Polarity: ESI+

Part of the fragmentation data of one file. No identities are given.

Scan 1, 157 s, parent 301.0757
[61.0113, 27%], [62.0191, 100%], [79.0216, 56%], [84.9600, 38%], [180.9840, 58%], [187.0517, 23%], [222.9108, 25%], [223.9435, 78%]

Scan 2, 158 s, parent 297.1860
[252.1380, 5%], [295.1804, 100%]

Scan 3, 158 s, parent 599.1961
[599.1955, 100%]

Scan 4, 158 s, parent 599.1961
[92.0261, 77%], [107.0492, 100%]

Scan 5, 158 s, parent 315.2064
[315.1682, 1%], [315.1758, 1%], [315.2065, 100%], [315.2369, 1%], [315.2447, 1%]

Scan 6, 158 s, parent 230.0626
[230.0626, 100%]

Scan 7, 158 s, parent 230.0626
[79.0216, 100%]

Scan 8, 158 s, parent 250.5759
[211.5689, 13%], [232.0822, 26%], [239.0680, 16%], [240.0681, 4%], [250.5759, 100%]

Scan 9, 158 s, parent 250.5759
[63.9983, 4%], [79.0216, 100%], [134.9786, 3%], [152.9893, 5%], [178.0667, 9%], [200.0609, 4%], [208.0672, 3%]

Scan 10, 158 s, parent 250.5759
[79.0216, 100%], [116.0051, 5%], [134.9785, 4%], [152.9893, 5%], [169.0607, 4%], [178.0657, 8%], [200.0611, 6%], [212.9929, 3%]

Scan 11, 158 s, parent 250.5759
[79.0218, 100%], [92.0293, 7%], [116.0057, 6%], [152.9893, 6%], [200.0602, 6%], [212.9930, 5%]

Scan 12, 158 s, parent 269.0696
[79.0216, 100%], [106.9999, 4%], [116.0050, 24%], [125.0105, 6%], [137.0013, 4%], [146.0068, 16%], [152.9890, 3%], [178.0659, 4%], [200.0606, 5%], [208.0671, 5%], [212.9927, 3%]

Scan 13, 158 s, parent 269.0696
[79.0217, 100%], [106.9998, 4%], [116.0052, 27%], [125.0105, 5%], [134.9786, 4%], [137.0013, 5%], [146.0069, 18%], [178.0659, 6%], [200.0603, 6%], [208.0679, 4%], [212.9930, 3%]

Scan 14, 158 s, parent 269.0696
[79.0216, 100%], [106.9999, 3%], [116.0051, 33%], [125.0104, 7%], [134.9784, 4%], [146.0068, 13%], [169.0605, 3%], [178.0662, 5%], [200.0605, 5%], [208.0679, 4%], [212.9927, 4%]

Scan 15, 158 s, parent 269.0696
[79.0218, 100%], [92.0278, 3%], [107.0004, 3%], [116.0053, 23%], [125.0106, 6%], [134.9791, 3%], [137.0017, 3%], [146.0070, 15%], [169.0614, 3%], [176.9907, 3%], [178.0665, 6%], [191.0672, 5%], [195.0004, 3%], [200.0743, 8%], [208.0681, 4%]

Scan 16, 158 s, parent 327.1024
[201.1273, 17%], [288.0950, 46%], [327.1024, 100%]

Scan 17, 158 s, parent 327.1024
[79.0220, 53%], [92.0296, 46%], [98.9848, 31%], [177.0076, 27%], [288.0966, 100%]

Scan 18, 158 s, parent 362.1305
[232.0822, 6%], [239.0680, 4%], [269.0695, 100%], [270.0671, 15%], [308.0766, 5%], [362.1306, 20%]

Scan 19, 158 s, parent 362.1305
[79.0216, 100%], [230.0627, 6%], [239.0681, 5%], [277.1120, 7%], [284.1178, 5%], [293.1051, 8%], [295.1210, 6%], [303.0900, 6%], [321.1003, 37%], [323.1236, 22%], [332.1286, 6%], [339.1107, 15%]

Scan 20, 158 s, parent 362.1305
[79.0218, 100%], [321.1009, 38%], [339.1118, 23%]

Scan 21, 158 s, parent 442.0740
[55.9351, 16%], [197.0255, 16%], [213.9920, 17%], [224.0125, 21%], [241.0152, 42%], [242.0227, 23%], [336.0660, 38%], [364.0602, 42%], [382.0708, 18%], [396.0687, 27%], [442.0737, 100%]

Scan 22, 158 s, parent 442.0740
[92.0250, 59%], [364.0616, 55%], [442.0729, 100%]

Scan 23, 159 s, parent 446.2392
[446.2392, 100%]

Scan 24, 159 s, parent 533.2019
[533.2023, 100%]

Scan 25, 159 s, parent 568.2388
[167.0699, 100%]

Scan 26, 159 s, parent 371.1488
[369.1535, 18%], [371.1492, 100%]

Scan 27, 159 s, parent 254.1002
[254.1002, 100%]

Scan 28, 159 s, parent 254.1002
[98.9755, 33%], [133.1012, 29%], [158.9965, 50%], [175.1481, 29%], [177.0069, 41%], [194.9993, 27%], [206.0882, 67%], [215.0936, 100%], [245.0942, 29%]

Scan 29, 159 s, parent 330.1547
[330.1547, 100%]

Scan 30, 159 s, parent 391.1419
[313.1277, 23%], [330.1547, 86%], [331.1581, 16%], [360.1667, 28%], [361.1649, 18%], [365.1212, 21%], [391.1420, 100%]
